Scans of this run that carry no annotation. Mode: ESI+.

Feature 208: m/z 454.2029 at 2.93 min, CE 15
454.203:100 224.058:6 111.043:6 277.175:5 278.105:5 367.153:5 207.068:4 260.165:4 280.158:4 94.064:4 271.078:4 361.663:4 265.155:4 183.011:4 221.052:4 318.108:3 241.965:3 278.185:3 397.185:3 280.148:3 438.195:3 439.220:3 292.143:3 173.103:3 180.072:3 244.133:3 405.813:3 147.117:3 198.784:3 219.009:3 310.174:3 261.133:3 274.142:3 292.152:3 164.069:3 307.193:3

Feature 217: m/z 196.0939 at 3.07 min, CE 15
170.808:100 143.022:87 149.098:85 172.828:79 143.875:78 120.009:71 160.083:68 77.038:66 53.970:65 126.997:58 66.927:55 164.896:55 89.067:53 152.070:53 118.078:52 84.055:46 142.164:46 153.035:46 95.988:45 113.987:44 108.081:44 164.098:44 155.001:43 75.050:42 78.071:42 126.066:42 157.061:42 146.002:41 72.936:41 163.080:40 55.912:40 76.030:39 165.835:39 69.882:38 70.921:38 85.040:38

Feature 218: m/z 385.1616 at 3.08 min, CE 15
168.070:100 212.058:37 151.039:26 212.062:13 209.116:10 93.048:8 213.059:6 152.040:6 136.074:5 286.146:5 297.186:5 133.083:5 273.124:5 97.990:5 145.103:5 121.028:5 193.072:5 175.147:5 228.124:5 321.159:5 318.145:4 157.051:4 268.259:4 343.076:4 368.208:4 141.105:4 145.026:4 338.096:4 209.107:4 109.053:4 127.983:4 170.066:4 262.127:4 186.078:4 135.080:3 146.059:3

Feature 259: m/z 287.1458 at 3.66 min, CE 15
175.041:100 243.060:97 215.122:85 205.057:76 170.068:75 227.871:70 115.054:60 209.048:55 91.055:55 213.003:54 131.980:52 91.052:50 129.072:50 205.982:50 261.097:48 105.068:47 159.091:47 168.085:47 271.000:47 230.132:46 165.070:45 175.115:45 184.115:45 249.988:44 131.086:43 125.024:41 127.055:41 145.101:40 92.118:39 153.018:39 191.058:39 198.193:37 221.130:36 197.059:35 155.087:34 161.107:34

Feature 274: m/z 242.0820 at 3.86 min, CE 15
115.056:100 183.096:81 155.086:74 109.064:64 226.050:64 213.055:62 143.089:59 167.086:52 120.001:52 141.067:51 166.160:49 172.049:48 148.109:48 121.100:45 135.098:45 73.040:45 93.071:43 151.124:43 158.815:43 81.035:41 131.052:39 86.059:38 77.037:36 98.962:36 102.091:36 183.119:36 135.014:35 227.084:35 92.060:35 101.974:33 107.082:33 185.067:33 119.052:32 124.086:32 144.095:32 179.037:32

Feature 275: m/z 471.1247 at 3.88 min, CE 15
271.060:100 147.079:34 335.208:32 349.152:31 96.043:28 123.042:28 197.086:27 288.128:27 308.149:27 207.048:24 209.152:23 215.069:23 313.828:23 425.055:22 265.067:22 84.081:21 184.096:21 133.062:21 192.994:21 279.138:21 395.164:21 145.050:20 413.181:20 200.077:19 200.940:19 297.085:18 175.073:18 213.165:18 230.115:17 274.045:17 297.161:17 153.017:16 312.125:16 181.051:16 239.014:16 323.120:16

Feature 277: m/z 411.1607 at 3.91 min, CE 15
411.162:100 231.097:13 181.085:12 149.097:8 203.053:8 143.087:8 135.080:8 345.953:8 398.366:7 398.187:7 224.088:7 248.121:7 53.050:7 62.938:6 340.919:6 189.112:6 303.974:6 394.207:6 105.997:5 407.123:5 341.263:5 88.113:5 378.373:5 122.990:5 148.123:5 237.149:5 387.263:5 53.084:5 133.174:5 176.944:5 369.151:5 72.014:5 155.992:5 203.127:5 123.866:5 217.122:5

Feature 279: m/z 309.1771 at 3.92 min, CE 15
149.907:100 213.104:99 263.079:97 221.161:81 211.120:70 142.074:68 107.085:65 119.050:65 196.029:65 105.067:61 192.867:58 220.047:56 153.070:54 110.073:54 107.052:52 224.107:52 128.034:51 159.118:51 255.139:49 233.823:48 198.056:46 293.155:46 135.983:44 222.147:44 193.051:42 210.882:42 213.029:42 219.077:42 235.058:42 248.090:42 249.142:40 195.115:39 205.028:39 228.051:39 249.148:39 143.106:38

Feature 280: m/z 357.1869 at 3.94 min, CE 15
137.060:100 181.048:61 357.191:61 180.103:61 173.960:47 131.089:46 295.121:46 84.082:40 129.073:37 168.081:36 195.085:34 163.126:33 228.105:33 236.148:32 104.964:31 121.101:29 202.014:28 281.060:28 144.085:28 239.081:28 187.074:28 78.967:27 123.047:27 132.083:27 195.073:27 277.136:27 240.953:26 181.061:25 182.064:25 199.114:25 182.098:23 233.999:23 226.141:22 287.110:20 301.004:20 315.022:20

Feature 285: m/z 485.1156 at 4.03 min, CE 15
263.081:100 291.078:35 264.082:30 309.079:15 285.078:13 309.087:10 292.085:9 173.064:9 310.091:7 180.024:6 206.083:6 241.084:6 280.143:6 284.138:6 208.096:6 285.070:5 208.072:5 388.188:5 402.191:5 309.093:5 248.122:5 359.186:5 222.080:5 469.188:5 201.035:4 217.073:4 429.259:4 136.077:4 237.036:4 308.219:4 363.140:4 220.059:4 371.193:4 209.982:4 222.116:4 205.074:4

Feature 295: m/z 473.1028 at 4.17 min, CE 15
297.163:100 271.056:72 297.064:60 386.145:57 436.114:52 141.066:49 271.952:46 286.044:46 297.076:45 298.166:42 414.136:42 218.115:39 326.172:39 345.826:39 301.073:39 297.023:38 77.038:38 211.085:37 400.144:36 169.135:35 190.007:34 246.108:34 178.099:33 215.107:32 317.149:32 398.135:32 305.786:32 342.158:32 134.977:31 201.160:30 229.156:30 416.141:30 147.040:29 179.984:29 208.082:29 219.095:29

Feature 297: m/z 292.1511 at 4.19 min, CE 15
292.152:100 275.127:32 123.056:30 141.070:26 96.991:25 120.081:22 247.145:22 145.097:22 162.879:21 161.984:18 161.106:17 69.059:17 166.119:17 60.990:17 117.956:16 91.118:15 91.993:15 287.324:15 235.829:15 106.064:15 148.073:15 135.092:14 202.076:14 276.768:14 172.095:14 273.113:14 205.973:13 210.027:13 230.108:13 84.102:13 145.153:13 157.054:12 171.821:12 210.999:12 236.265:12 84.889:12

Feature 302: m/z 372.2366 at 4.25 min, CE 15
372.235:100 144.100:14 85.029:13 144.988:13 129.083:12 310.981:11 112.915:11 69.033:11 142.089:11 91.055:10 279.131:10 297.817:9 79.057:9 146.108:8 205.939:8 141.030:8 153.070:8 182.020:7 346.853:7 178.076:7 363.314:7 134.139:7 154.051:7 107.050:7 307.863:7 97.933:7 61.950:6 126.897:6 100.059:6 161.901:6 255.786:6 312.134:6 149.164:6 295.153:6 310.804:6 348.296:6

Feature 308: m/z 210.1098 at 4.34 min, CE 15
130.080:100 186.087:91 165.065:77 151.993:63 135.084:62 172.021:62 164.097:51 165.092:51 108.019:43 85.066:43 181.062:42 126.046:38 167.109:38 145.103:34 179.081:34 199.163:34 132.902:31 101.958:29 163.108:29 164.105:29 168.109:29 165.992:28 91.052:27 133.105:26 199.130:25 98.953:23 124.966:23 131.048:23 115.057:22 126.947:22

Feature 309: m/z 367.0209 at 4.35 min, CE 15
287.066:100 367.022:56 288.068:36 245.115:11 303.060:9 143.073:7 164.102:6 236.040:5 245.133:5 246.079:5 213.105:5 322.198:5 91.055:5 170.056:5 242.012:5 324.977:5 189.091:5 98.977:4 195.033:4 323.128:4 121.994:4 191.971:4 308.118:4 341.138:4 95.081:4 289.075:4 124.905:4 350.948:4 119.068:3 161.061:3 175.101:3 135.118:3 150.915:3 282.925:3 218.047:3 231.132:3

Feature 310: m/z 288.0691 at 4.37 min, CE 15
167.070:100 217.099:98 169.063:80 165.090:77 103.055:73 67.054:68 151.993:67 145.103:65 184.114:63 245.103:62 171.861:60 231.913:58 174.215:57 201.970:55 173.080:52 212.072:50 225.098:50 246.186:48 138.098:47 172.093:47 213.127:47 229.047:45 115.054:42 144.088:42 152.012:42 233.084:42 248.966:42 266.057:42 139.109:40 170.153:40 241.048:40 142.075:38 230.094:38 121.062:37 150.027:37 226.082:35

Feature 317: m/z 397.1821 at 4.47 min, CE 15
397.181:100 203.047:1 185.038:1 123.912:1 145.944:1

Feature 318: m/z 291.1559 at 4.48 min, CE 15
291.152:100 252.079:88 186.126:72 93.068:70 244.063:70 69.034:50 274.147:45 151.896:44 201.086:42 229.123:42 109.101:41 186.114:39 91.050:37 119.047:37 147.010:36 133.980:35 94.978:34 193.105:33 276.085:33 91.057:32 149.106:32 133.061:31 179.081:31 77.039:30 163.088:30 277.005:30 107.086:29 206.060:28 137.097:28 193.095:27 122.061:26 139.044:26 90.045:26 188.030:25 155.036:24 243.107:24

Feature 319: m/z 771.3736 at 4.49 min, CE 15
397.182:100 398.185:30 399.187:7 690.868:5 756.575:5 747.172:4 140.989:3 130.049:3 438.357:3 86.098:3 578.318:3 480.715:3 747.373:3 726.349:3 454.250:3 482.245:3 271.061:2 521.262:2 652.045:2 653.301:2 167.987:2 625.300:2 283.092:2 647.019:2 56.048:2 622.157:2 397.211:2 368.192:2 554.175:2 394.450:2 83.086:2 426.155:2 734.436:2 200.917:2 383.146:2 577.515:2

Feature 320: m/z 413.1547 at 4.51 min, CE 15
293.021:100 236.108:98 174.089:84 185.061:82 181.049:71 296.005:69 296.014:69 202.080:68 192.009:63 201.055:61 173.083:57 237.007:56 295.149:54 134.113:53 280.118:53 374.106:53 220.113:52 141.982:51 244.201:50 216.173:48 239.068:47 189.104:46 92.058:44 357.153:44 372.015:42 245.965:41 188.109:41 176.970:40 307.053:40 312.073:40 103.037:39 133.053:39 136.991:39 164.017:38 174.960:38 237.067:38

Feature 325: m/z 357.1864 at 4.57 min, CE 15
357.184:100 133.102:18 215.086:12 187.071:11 203.142:11 340.180:10 135.961:9 219.002:9 121.103:9 155.119:9 319.900:9 144.099:9 172.203:8 198.069:8 85.064:8 141.068:8 282.041:8 288.007:8 169.016:8 339.174:8 344.010:7 206.029:7 264.836:7 302.113:7 317.075:7 94.981:7 165.103:7 186.128:7 188.984:7 209.876:7 147.044:7 151.076:7 218.072:6 129.070:6 164.010:6 166.091:6

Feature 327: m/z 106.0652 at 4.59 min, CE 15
106.067:100 77.039:19 72.913:12 56.072:11 66.994:11 51.951:10 85.882:10 79.056:10 85.961:9 99.967:9 75.901:8 64.068:6 80.891:6 56.052:6 58.932:5 52.014:5 65.073:5 67.981:5 97.000:4 97.026:4

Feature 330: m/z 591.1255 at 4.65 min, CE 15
312.068:100 415.093:48 164.016:46 192.009:44 313.069:31 340.061:29 416.104:19 400.086:14 417.086:12 231.011:12 372.084:11 206.022:10 314.080:10 408.095:9 547.616:9 121.046:9 107.048:9 165.019:9 206.030:9 414.101:9 591.129:9 136.021:8 211.008:8 316.091:8 331.085:8 366.255:8 177.056:8 92.976:8 418.090:7 208.958:7 378.175:7 193.012:6 202.107:6 269.074:6 368.098:6 205.027:6

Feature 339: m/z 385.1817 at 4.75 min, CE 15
209.970:100 223.132:37 385.182:24 370.733:9 343.718:6 243.137:6 370.221:6 239.726:6 163.076:5 265.083:5 193.147:5 235.100:5 159.015:5 216.134:5 276.154:5 223.124:5 289.101:5 121.089:4 278.097:4 171.082:4 98.095:4 176.964:4 209.990:4 124.973:4 183.047:4 358.739:4 210.029:4 203.982:4 246.125:4 259.024:4 105.070:4 120.058:4 157.068:4 128.870:3 161.009:3 191.063:3

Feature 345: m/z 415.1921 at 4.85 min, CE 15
415.191:100 236.162:65 294.148:60 190.059:50 297.196:44 305.049:43 373.192:41 175.152:39 273.076:34 374.271:34 324.160:31 222.128:30 197.129:29 137.096:28 152.070:28 231.047:28 175.061:28 380.189:28 219.072:27 253.136:26 253.126:26 329.159:25 125.008:24 220.172:24 370.164:24 168.020:23 366.703:23 132.089:22 278.176:22 182.036:22 201.053:22 278.158:20 130.999:20 207.951:20 295.153:20 338.108:20

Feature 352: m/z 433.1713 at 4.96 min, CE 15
433.172:100 408.790:4 332.171:3 386.469:3 125.098:3 272.181:2 165.855:2 71.903:2 422.368:2 278.082:2 362.921:2 225.047:2 171.893:2 181.050:2 255.810:2 121.155:2 257.120:2 294.008:2 392.997:2 119.141:2 163.147:2 430.291:2 394.752:2 321.088:2 291.154:2 413.701:2 419.903:2 153.864:2 273.334:2 313.077:2 84.097:2 213.263:2 291.103:2 363.968:2 374.122:2 381.437:2

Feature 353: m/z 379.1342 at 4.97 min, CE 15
379.129:100 244.096:33 216.076:29 171.075:21 181.058:20 188.033:20 192.924:18 203.014:14 361.158:14 180.907:14 179.943:14 344.241:14 254.270:13 185.133:13 339.329:12 376.047:12 377.090:12 249.772:11 179.001:11 204.983:11 132.043:11 178.076:10 365.891:10 371.102:10 303.064:10 366.996:10 206.044:10 117.067:9 86.097:9 165.017:9 192.881:9 221.862:9 256.170:9 151.054:9 183.833:9 245.097:8

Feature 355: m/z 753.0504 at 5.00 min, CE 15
702.532:100 666.557:61 380.060:44 735.677:40 590.032:36 495.226:35 683.613:35 377.852:33 663.991:33 219.096:31 337.114:29 361.114:29 183.148:28 161.058:28 260.154:27 574.812:27 339.206:26 753.048:26 358.134:26 503.578:25 552.794:25 335.890:24 718.164:24 720.358:24 487.085:23 97.074:22 116.994:22 239.153:21 280.122:21 384.957:21 560.888:21 259.147:21 539.753:21 544.696:21 724.164:21 120.078:20

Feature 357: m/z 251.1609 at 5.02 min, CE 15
137.932:100 65.041:64 149.907:58 132.902:51 232.227:49 164.108:47 194.862:46 115.845:45 251.163:44 77.898:39 142.079:37 149.119:37 251.157:36 184.938:36 245.791:35 237.006:33 176.044:31 134.911:31 97.968:30 175.205:29 91.986:28 212.058:27 119.015:27 149.912:26 117.073:26 105.075:25 170.937:25 178.110:25 88.013:25 75.947:24 230.831:24 137.985:23 62.025:22 112.006:22 152.061:21 169.105:21

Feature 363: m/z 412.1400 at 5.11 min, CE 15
173.083:100 188.107:77 174.087:17 189.110:10 364.138:8 172.077:3 147.069:3 365.141:3 89.042:2 146.061:2 190.032:2 354.031:1 190.111:1

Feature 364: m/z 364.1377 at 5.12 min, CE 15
173.083:100 188.107:80 174.085:10 135.080:5 189.108:4 334.193:4 146.060:4 287.069:3 303.153:3 167.074:3 275.171:3 187.092:2 212.202:2 131.084:2 150.986:2 246.067:2 304.038:2 139.039:2 172.072:2 262.194:2 301.142:2 208.952:2 236.087:2 121.100:2 285.039:2 83.050:2 231.184:2 238.086:2 84.045:2 161.937:2 188.083:2 153.103:2 179.039:2 109.980:2 283.063:2 210.983:2

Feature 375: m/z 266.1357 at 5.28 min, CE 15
165.071:100 122.005:71 131.018:68 156.894:67 206.133:61 158.067:59 126.961:58 180.065:58 153.919:57 212.117:57 153.017:54 167.074:50 179.059:49 122.058:46 135.095:45 203.022:45 153.041:43 147.081:42 179.103:42 182.032:42 136.086:41 206.917:41 139.054:39 215.150:39 183.108:38 191.176:38 251.115:38 150.129:37 215.066:37 132.907:36 239.049:35 138.053:35 156.886:34 100.023:34 163.114:33 194.175:33

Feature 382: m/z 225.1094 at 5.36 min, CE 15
86.097:100 180.140:68 111.862:48 154.161:48 72.042:47 82.052:40 123.084:40 201.259:40 184.884:39 89.017:35 147.909:34 101.929:33 199.178:33 142.944:33 131.046:32 160.954:32 121.037:31 151.181:31 84.082:29 138.069:29 166.148:29 209.075:29 153.066:28 212.025:28 139.926:27 166.064:26 57.086:25 127.877:25 140.159:25 166.979:25 220.044:25 51.950:25 75.074:25 110.103:25 82.869:24 87.867:24

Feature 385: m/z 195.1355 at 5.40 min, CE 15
114.069:100 131.001:75 135.048:62 142.005:58 113.964:49 112.963:41 155.077:39 168.071:39 115.990:38 86.956:37 180.064:31 97.931:28 150.069:28 107.085:27 140.011:27 152.085:23 128.063:21 183.104:21

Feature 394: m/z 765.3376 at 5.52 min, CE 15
743.238:100 763.410:89 673.558:81 129.101:65 696.179:47 721.925:46 84.080:43 751.649:43 753.394:42 720.346:40 754.047:39 757.469:37 730.401:35 626.153:32 759.148:32 731.287:30 756.577:29 714.189:29 136.074:27 715.263:27 637.516:25 681.536:23 110.072:22 706.215:22 667.053:21 709.786:21 91.053:21 715.928:21 590.290:20 754.481:20 760.519:20 718.518:20 139.086:20 683.892:20 685.684:19 671.358:19

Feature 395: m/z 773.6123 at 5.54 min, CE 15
129.102:100 768.078:96 741.386:74 754.308:74 770.068:70 745.659:68 84.080:68 696.792:62 647.315:60 717.034:60 136.078:60 663.523:58 762.449:57 585.620:56 722.673:53 738.001:51 766.513:50 731.153:46 761.625:45 751.921:44 751.693:43 744.430:40 760.124:40 651.208:39 766.234:39 737.912:38 706.364:38 755.449:35 584.872:34 569.714:34 616.703:32 731.086:32 558.721:31 751.992:31 665.367:30 756.376:30

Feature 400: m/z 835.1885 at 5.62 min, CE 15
815.573:100 813.451:96 825.170:88 833.002:86 815.346:80 820.659:80 129.102:79 816.790:75 821.568:70 84.080:65 784.413:58 831.395:56 827.279:56 806.273:53 828.159:50 758.191:47 819.790:47 829.355:46 809.541:45 741.896:44 771.012:44 730.706:43 818.708:43 804.319:43 799.473:42 753.216:42 136.076:41 662.663:40 807.892:40 819.997:40 622.714:39 801.144:39 821.224:38 732.162:38 832.473:38 714.309:37

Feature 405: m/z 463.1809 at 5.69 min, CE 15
463.182:100 196.947:9 287.127:2 448.159:2 287.140:1 416.469:1 287.054:1 417.774:1 287.178:1 226.050:1 448.148:1 125.101:1 415.761:1 169.034:1 291.154:1 226.081:1 264.845:1 147.118:1 339.088:1 447.153:1 84.081:1 241.215:1 242.072:1 306.903:1 297.035:1 387.022:1 241.058:1 275.174:1 461.565:1 149.094:1 86.095:1 100.972:1 255.152:1 460.770:1 189.006:1 213.932:1

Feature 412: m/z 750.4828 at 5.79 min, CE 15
58.001:100 737.844:92 747.533:77 719.730:59 63.958:55 741.364:55 129.102:49 678.099:48 84.081:45 687.569:44 696.203:43 742.888:40 71.952:39 716.451:39 740.911:38 743.908:37 110.071:34 730.991:34 743.611:33 719.608:32 731.076:29 724.604:28 85.005:27 683.997:27 607.135:27 92.110:27 686.362:27 580.351:27 744.204:25 725.072:24 698.866:24 706.611:24 674.097:23 738.429:23 136.073:23 204.953:22

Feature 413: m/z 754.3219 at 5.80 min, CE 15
84.081:100 612.505:87 743.977:77 750.861:70 725.165:68 129.101:63 750.627:54 696.547:48 743.250:45 731.015:41 719.057:37 707.350:37 706.379:35 665.041:31 706.771:30 737.642:29 750.813:28 679.165:28 749.370:27 751.178:27 722.977:27 717.097:26 749.021:26 728.342:25 749.813:25 110.071:24 136.075:23 699.350:23 749.394:22 707.905:22 191.116:22 711.355:22 745.210:22 586.731:21 734.188:21 746.410:21

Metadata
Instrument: Waters SYNAPT G2-S
